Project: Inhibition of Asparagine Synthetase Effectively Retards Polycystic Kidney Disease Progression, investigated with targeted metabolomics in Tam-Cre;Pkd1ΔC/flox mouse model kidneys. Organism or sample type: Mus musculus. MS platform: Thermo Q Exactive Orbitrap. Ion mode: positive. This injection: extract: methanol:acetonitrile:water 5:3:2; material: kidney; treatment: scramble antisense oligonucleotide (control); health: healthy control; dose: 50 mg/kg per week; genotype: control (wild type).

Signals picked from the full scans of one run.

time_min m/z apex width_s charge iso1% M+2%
2.48 399.272 3.5e5 1 - - -
2.48 634.453 2.5e5 2 1 34 -
2.48 574.395 1.7e5 1 - - -
2.48 440.385 1.6e5 1 - - -
2.48 350.290 1.1e5 1 - - -
2.48 462.367 9.0e4 1 - - -
2.49 355.246 2.7e5 1 - - -
2.49 389.230 1.5e5 2 - - -
2.49 384.274 1.5e5 2 - - -
2.49 776.474 1.3e5 1 1 48 -
2.49 87.092 1.6e6 6 1 3 -
2.49 110.071 1.4e6 9 - - -
2.49 97.076 1.1e6 7 - - -
2.49 101.071 1.1e6 11 - - -
2.49 126.103 9.3e5 7 - - -
2.49 163.098 8.5e5 12 - - -
2.49 111.092 8.1e5 8 - - -
2.49 101.035 7.0e5 8 - - -
2.49 112.087 5.7e5 6 1 7 -
2.49 153.113 5.5e5 7 1 8 -
2.49 122.071 5.3e5 12 - - -
2.49 95.061 4.8e5 8 - - -
2.49 99.092 3.5e5 6 - - -
2.49 98.071 3.4e5 6 - - -
2.49 151.098 3.2e5 8 - - -
2.49 149.082 3.2e5 5 - - -
2.49 115.050 2.7e5 7 - - -
2.49 138.103 2.6e5 7 - - -
2.49 176.106 2.6e5 8 - - -
2.49 590.426 2.2e5 2 1 30 -
2.49 109.076 1.9e5 7 - - -
2.49 115.087 1.5e5 5 - - -
2.49 152.118 1.4e5 6 - - -
2.49 169.145 1.4e5 6 - - -
2.49 530.369 1.3e5 1 - - -
2.49 181.145 9.3e4 5 - - -
2.49 189.113 9.0e4 4 - - -
2.49 119.082 8.4e4 4 - - -
2.49 181.108 8.1e4 5 - - -
2.49 595.382 7.6e4 1 - - -
2.49 178.134 7.5e4 4 - - -
2.50 128.118 1.2e6 7 1 6 -
2.50 96.068 2.7e5 4 - - -
2.50 129.066 2.7e5 8 - - -
2.50 546.400 2.6e5 2 1 39 -
2.50 125.107 1.3e5 4 - - -
2.50 551.356 1.1e5 1 - - -
2.50 732.447 1.1e5 1 1 40 -
2.50 586.452 8.0e4 2 - - -
2.51 637.494 2.8e5 2 1 44 -
2.51 659.476 1.3e5 1 1 43 -
2.51 502.374 2.3e5 2 1 35 -
2.51 507.329 1.5e5 2 1 25 -
2.51 352.230 1.3e5 2 - - -
2.51 486.342 8.4e4 2 - - -
2.52 190.135 4.2e5 1 1 14 -
2.52 458.348 2.4e5 2 1 25 -
2.52 463.303 1.9e5 2 1 24 -
2.52 419.277 1.7e5 2 1 23 -
2.52 414.321 1.5e5 2 1 34 -
2.52 542.426 1.0e5 4 - - -
2.52 573.408 9.6e4 1 - - -
2.52 498.400 1.5e5 2 - - -
2.52 551.395 1.1e5 1 - - -
2.52 370.295 8.8e4 1 - - -
2.52 375.251 9.9e4 2 - - -
2.52 442.316 7.8e4 2 - - -
2.53 454.374 1.6e5 2 - - -
2.53 111.522 9.1e4 2 - - -
2.53 459.329 8.3e4 1 - - -
2.53 104.107 7.6e4 5 - - -
2.53 529.382 1.3e5 1 2 58 -
2.53 214.216 8.4e4 1 - - -
2.54 410.348 1.4e5 2 - - -
2.54 415.303 1.3e5 2 1 25 -
2.54 70.065 3.1e5 1 - - -
2.54 366.321 1.8e5 2 - - -
2.54 371.277 1.6e5 2 - - -
2.54 507.369 1.5e5 2 2 54 -
2.54 480.157 8.9e4 1 - - -
2.54 349.295 8.5e4 1 - - -
2.55 463.131 1.4e5 1 - - -
2.55 553.390 1.4e6 6 1 32 5
2.55 111.020 7.4e5 2 - - -
2.55 485.356 2.6e5 1 2 57 -
2.55 576.466 2.5e5 6 - - -
2.55 327.251 2.0e5 2 - - -
2.55 487.833 1.4e5 2 2 54 -
2.55 322.295 1.4e5 2 - - -
2.55 305.269 1.1e5 2 - - -
2.56 531.408 1.5e6 7 1 33 4
2.56 569.364 1.8e5 5 1 32 -
2.56 463.343 2.4e5 2 2 41 -
2.56 465.820 1.3e5 1 2 61 -
2.57 441.330 1.4e5 1 - - -
2.57 443.807 1.2e5 2 2 83 -
2.57 224.056 2.0e5 2 - - -
2.58 98.512 1.4e6 6 - - -
2.58 533.415 9.6e4 6 - - -
2.58 111.522 9.2e4 4 - - -
2.58 577.469 9.1e4 6 - - -
2.58 111.020 8.4e5 4 - - -
2.58 649.450 1.9e5 2 - - -
2.58 820.597 8.7e4 1 - - -
2.59 776.576 1.4e5 1 - - -
2.59 600.468 1.0e6 2 1 33 8
2.59 378.321 2.8e5 2 1 21 -
2.60 605.424 2.5e5 2 1 35 -
2.60 556.442 1.9e6 2 1 32 6
2.60 561.397 5.2e5 2 1 31 -
2.60 637.306 4.5e5 1 1 36 -
2.60 732.547 3.1e5 2 1 40 -
2.60 659.287 3.1e5 1 1 36 -
2.60 682.364 2.3e5 1 1 39 -
2.60 680.348 1.3e5 1 - - -
2.60 737.502 9.3e4 1 1 51 -
2.60 577.372 7.7e4 2 - - -
2.61 654.332 7.1e5 1 1 36 12
2.61 533.345 7.9e4 2 - - -
2.61 202.078 8.8e5 78 - - -
2.61 202.135 5.5e5 2 1 19 -
2.61 693.476 1.0e5 2 1 46 -
2.61 201.127 8.1e4 1 - - -
2.61 517.371 6.3e5 2 1 31 5
2.61 688.521 4.1e5 2 1 31 -
2.62 110.071 1.6e6 1 - - -
2.62 564.429 9.1e4 6 - - -
2.62 540.447 8.4e4 2 - - -
2.62 473.345 1.5e6 2 1 23 4
2.62 644.495 7.0e5 1 1 39 -
2.62 131.082 3.5e5 3 - - -
2.62 452.395 1.8e5 2 1 30 -
2.62 496.421 1.7e5 2 1 27 -
2.62 649.450 1.7e5 2 1 67 -
2.62 398.233 1.2e5 1 - - -
2.62 407.279 1.0e5 1 - - -
2.62 489.319 9.0e4 2 - - -
2.62 451.363 8.2e4 2 - - -
2.63 144.982 9.0e5 8 - - -
2.63 195.123 1.2e5 4 - - -
2.64 407.337 1.4e5 2 - - -
2.64 380.337 1.7e6 2 1 19 -
2.65 128.118 1.2e6 2 - - -
2.65 569.385 1.4e5 7 - - -
2.65 180.124 9.3e4 6 - - -
2.65 142.134 7.7e4 10 - - -
2.65 427.245 2.5e5 2 1 34 -
2.65 478.293 1.3e5 4 1 36 -
2.65 340.348 1.2e5 4 - - -
2.65 422.290 1.2e5 1 - - -
2.65 405.263 1.2e5 1 - - -
2.65 450.321 9.0e4 1 - - -
2.66 454.389 8.0e5 6 1 31 -
2.66 430.389 2.3e5 5 1 29 -
2.66 248.170 1.2e5 27 - - -
2.67 360.362 1.2e6 6 - - -
2.67 300.272 2.4e5 5 - - -
2.67 831.573 1.7e5 36 - - -
2.68 407.337 1.4e5 2 - - -
2.68 385.292 1.5e6 2 1 20 2
2.68 363.311 4.6e5 2 1 25 -
2.68 408.368 2.0e5 2 1 31 -
2.69 87.092 1.4e6 2 - - -
2.69 98.512 1.2e6 10 - - -
2.69 126.103 9.0e5 2 - - -
2.69 111.092 8.2e5 2 - - -
2.69 112.087 5.8e5 1 - - -
2.69 99.092 3.1e5 2 - - -
2.69 361.366 2.9e5 7 - - -
2.69 70.065 2.7e5 2 - - -
2.69 113.107 2.5e5 2 - - -
2.69 131.082 2.3e5 4 - - -
2.69 101.108 1.7e5 1 - - -
2.69 125.107 1.6e5 1 - - -
2.69 140.118 1.5e5 5 - - -
2.69 114.103 1.2e5 1 - - -
2.69 336.311 1.5e6 1 1 23 -
2.69 364.342 2.9e5 2 1 20 -
2.70 341.266 1.9e6 2 1 19 -
2.70 319.284 8.5e5 1 1 18 -
2.70 362.327 1.0e5 2 - - -
2.70 777.563 9.2e4 4 - - -
2.70 357.240 9.1e4 2 - - -
2.70 354.246 1.3e5 2 - - -
2.70 480.405 8.2e4 6 1 36 -
2.70 297.240 1.2e5 2 - - -
2.71 110.071 1.2e6 2 - - -
2.71 98.071 4.8e5 1 - - -
2.71 151.098 3.1e5 5 - - -
2.71 138.066 1.7e5 2 - - -
2.71 152.118 1.5e5 2 - - -
2.71 142.098 1.4e5 1 - - -
2.71 137.082 9.7e4 3 - - -
2.71 702.537 1.4e5 2 1 39 -
2.71 840.588 1.2e5 14 1 68 -
2.71 816.580 1.2e5 8 - - -
2.71 857.587 7.9e4 11 1 70 -
2.72 658.510 3.6e5 3 1 47 -
2.73 427.245 1.3e5 1 - - -
2.73 216.151 8.5e4 2 - - -
2.73 614.484 9.2e5 2 1 32 7
2.73 619.439 2.0e5 2 - - -
2.74 81.053 1.3e6 56 - - -
2.74 575.413 3.5e5 3 - - -
2.74 427.303 8.1e4 1 - - -
2.75 570.458 1.6e6 3 1 32 7
2.75 111.020 7.5e5 5 - - -
2.75 146.980 4.3e5 29 - - -
2.75 352.321 7.7e4 2 - - -
2.75 464.358 7.6e4 1 - - -
2.75 99.014 8.1e4 3 - - -
2.75 140.082 1.2e6 3 - - -
2.75 531.387 5.5e5 3 1 33 5
2.75 96.068 3.0e5 1 - - -
2.75 114.074 2.0e5 4 - - -
2.75 576.417 1.0e5 3 1 29 -
2.75 300.290 7.8e4 2 - - -
2.76 111.522 7.5e4 7 - - -
2.76 110.522 3.1e5 12 - - -
2.76 316.231 1.5e5 2 - - -
2.77 487.361 1.2e6 3 - - -
2.78 239.149 8.7e4 3 - - -
2.78 99.014 7.8e4 1 - - -
2.79 377.326 8.0e5 3 1 22 -
2.79 488.364 3.7e5 3 - - -
2.79 422.384 3.5e5 3 - - -
2.79 804.554 2.8e5 21 - - -
2.79 195.123 1.8e5 3 - - -
2.79 510.437 1.3e5 3 - - -
2.79 770.510 1.1e5 13 - - -
2.79 503.335 9.3e4 4 - - -
2.79 411.172 8.5e4 4 - - -
2.79 415.282 8.0e4 3 - - -
2.79 441.261 7.9e4 2 - - -
2.79 425.287 1.2e6 2 1 25 -
2.79 420.332 8.9e5 2 1 24 -
2.79 448.363 1.2e5 2 1 26 -
2.79 333.300 3.0e5 3 1 26 -
2.79 131.082 2.7e5 5 - - -
2.79 378.358 2.6e5 4 1 28 -
2.79 376.342 1.7e5 3 - - -
2.79 179.129 1.4e5 2 - - -
2.79 459.308 8.4e4 3 - - -
2.79 371.256 7.6e4 3 - - -
2.80 355.282 1.3e6 3 1 20 -
2.80 128.118 1.2e6 4 - - -
2.80 350.326 1.2e6 3 1 23 -
2.80 748.528 7.1e5 18 1 39 -
2.80 830.570 3.4e5 36 - - -
2.80 466.410 2.1e5 3 - - -
2.80 400.378 1.6e5 7 - - -
2.80 776.560 1.5e5 32 - - -
2.80 421.352 1.5e5 3 - - -
2.80 423.387 9.6e4 3 - - -
2.80 111.092 7.9e5 6 - - -
2.80 368.425 1.4e5 26 1 31 -
2.80 856.584 1.3e5 20 - - -
2.80 852.552 9.0e4 3 - - -
2.80 180.124 8.8e4 5 - - -
2.80 795.605 8.2e4 5 - - -
2.81 87.092 1.5e6 5 - - -
2.81 70.065 2.8e5 2 - - -
2.81 114.103 1.3e5 2 - - -
2.81 311.256 9.9e4 2 - - -
2.81 71.060 8.1e4 2 - - -
2.82 554.176 3.2e5 2 1 42 24
2.82 559.131 1.1e5 1 1 39 -
2.82 371.101 1.0e5 1 - - -
2.83 76.039 2.0e5 2 - - -
2.83 96.056 1.8e5 2 - - -
2.84 450.379 3.2e5 2 1 31 -
2.84 111.020 7.4e5 3 - - -
2.84 399.358 9.0e4 5 - - -
2.85 101.071 8.3e5 5 - - -
2.85 167.129 2.6e5 9 - - -
2.85 179.093 6.4e5 6 1 7 -
2.85 166.097 3.3e5 6 - - -
2.85 151.098 3.2e5 9 - - -
2.85 176.106 3.1e5 4 1 7 -
2.85 114.074 2.8e5 5 - - -
2.85 202.109 2.3e5 7 - - -
2.85 174.090 1.2e5 7 - - -
2.85 149.095 8.6e4 3 - - -
2.86 286.229 5.9e5 2 1 20 -
2.86 255.211 1.1e5 2 - - -
2.86 319.227 8.1e4 2 - - -
2.86 269.226 5.6e5 2 1 29 -
2.86 96.068 2.7e5 2 - - -
2.87 530.324 9.7e4 4 - - -
2.88 805.558 1.3e5 27 - - -
2.88 477.358 8.4e4 1 2 31 -
2.88 144.982 5.9e5 2 - - -
2.88 549.149 1.3e5 5 1 44 27
2.89 89.507 6.9e5 14 - - -
2.89 169.145 1.8e5 6 - - -
2.89 152.118 1.6e5 4 - - -
2.89 192.124 1.5e5 7 - - -
2.89 181.145 1.2e5 2 - - -
2.89 154.134 1.1e5 9 - - -
2.89 206.140 9.9e4 2 - - -
2.89 204.124 8.1e4 6 - - -
2.89 166.134 8.0e4 2 - - -
2.91 140.082 1.6e6 6 - - -
2.91 87.092 1.4e6 4 - - -
2.91 128.118 1.1e6 8 - - -
2.91 122.071 5.5e5 6 - - -
2.91 95.061 5.0e5 2 - - -
2.91 136.087 3.2e5 2 - - -
2.91 98.071 3.0e5 5 - - -
2.91 774.544 2.8e5 22 - - -
2.91 100.063 2.3e5 1 - - -
2.91 96.056 1.8e5 2 - - -
2.91 100.040 1.7e5 6 - - -
2.91 138.066 1.4e5 2 - - -
2.91 121.064 1.3e5 2 - - -
2.91 125.107 1.3e5 3 - - -
2.91 628.500 1.2e5 4 1 35 -
2.91 135.079 1.1e5 2 - - -
2.91 108.056 1.0e5 1 - - -
2.91 124.051 9.3e4 2 - - -
2.91 147.067 7.6e4 2 - - -
2.92 101.071 1.1e6 2 - - -
2.92 123.079 7.6e5 6 - - -
2.92 107.061 2.0e5 2 - - -
2.93 584.473 2.4e5 4 1 47 -
2.93 454.293 8.3e4 6 - - -
2.93 256.263 2.4e5 2 1 15 -
2.93 545.403 1.2e5 3 1 38 -
2.94 540.447 6.0e5 3 1 29 6
2.94 144.982 6.7e5 11 - - -
2.95 496.421 8.9e5 4 1 28 6
2.96 501.376 2.7e5 4 1 34 -
2.96 716.552 9.9e4 2 1 46 -
2.96 452.395 9.4e5 4 1 29 -
2.96 457.350 7.5e5 4 1 24 -
2.97 391.342 2.0e5 4 - - -
2.97 672.526 1.6e5 2 1 41 -
2.97 282.279 1.5e5 2 1 19 -
2.97 408.368 1.0e6 4 1 25 -
2.97 413.324 6.3e5 4 1 21 -
2.97 436.400 1.1e5 3 1 24 -
2.98 87.092 1.5e6 10 - - -
2.98 128.118 1.2e6 9 - - -
2.98 111.092 8.4e5 7 - - -
2.98 142.134 1.0e5 4 - - -
2.98 104.107 8.3e4 2 - - -
2.98 364.342 5.8e5 4 1 25 -
2.98 628.500 2.9e5 2 1 37 -
2.98 775.547 1.6e5 24 - - -
2.98 347.316 1.2e5 4 - - -
2.99 369.297 6.0e5 4 1 22 -
2.99 194.140 1.6e5 8 - - -
2.99 392.374 1.2e5 4 - - -
2.99 390.358 8.3e4 2 - - -
2.99 330.246 7.2e5 3 1 18 5
2.99 122.071 6.5e5 20 - - -
2.99 101.035 6.4e5 11 - - -
2.99 179.093 5.5e5 15 - - -
2.99 161.082 3.6e5 15 1 9 -
2.99 115.050 2.3e5 11 - - -
2.99 175.098 1.7e5 6 - - -
2.99 160.074 1.6e5 5 - - -
2.99 190.109 1.3e5 14 - - -
2.99 180.124 1.1e5 6 - - -
2.99 165.077 1.0e5 6 - - -
2.99 197.103 9.0e4 5 - - -
3.00 584.473 3.0e5 2 1 37 -
3.00 589.429 8.2e4 2 - - -
3.02 540.447 4.7e5 2 1 28 -
3.02 545.403 1.1e5 2 1 47 -
3.03 140.082 1.5e6 8 - - -
3.03 496.421 4.8e5 2 1 25 -
3.03 501.376 2.4e5 2 - - -
3.03 110.071 1.3e6 10 - - -
3.04 72.044 1.3e5 8 - - -
3.05 226.180 1.7e5 2 - - -
3.05 356.262 2.9e5 2 1 22 -
3.06 97.076 1.1e6 8 - - -
3.06 549.149 1.3e5 4 1 45 28
3.06 597.751 8.9e4 2 3 66 -
3.06 568.173 8.1e4 4 - - -
3.06 456.405 1.4e5 9 - - -
3.06 429.373 1.1e5 7 - - -
3.07 480.309 8.1e4 6 1 33 -
3.07 566.176 3.2e5 4 1 41 -
3.07 110.522 1.4e5 5 - - -
3.07 568.400 7.7e4 2 3 108 -
3.08 369.297 3.6e5 3 - - -
3.08 364.342 2.9e5 2 - - -
3.08 347.316 1.6e5 3 - - -
3.08 852.552 8.1e4 4 1 51 -
3.09 840.588 1.1e5 4 1 59 -
3.09 96.068 3.3e5 2 - - -
3.09 757.555 1.8e5 4 - - -
3.10 814.573 6.9e5 4 1 50 16
3.10 782.568 4.3e5 4 1 52 -
3.10 809.587 2.0e5 4 - - -
3.10 108.056 1.0e5 5 - - -
3.10 110.020 1.5e6 1 - - -
3.11 228.196 1.4e5 2 - - -
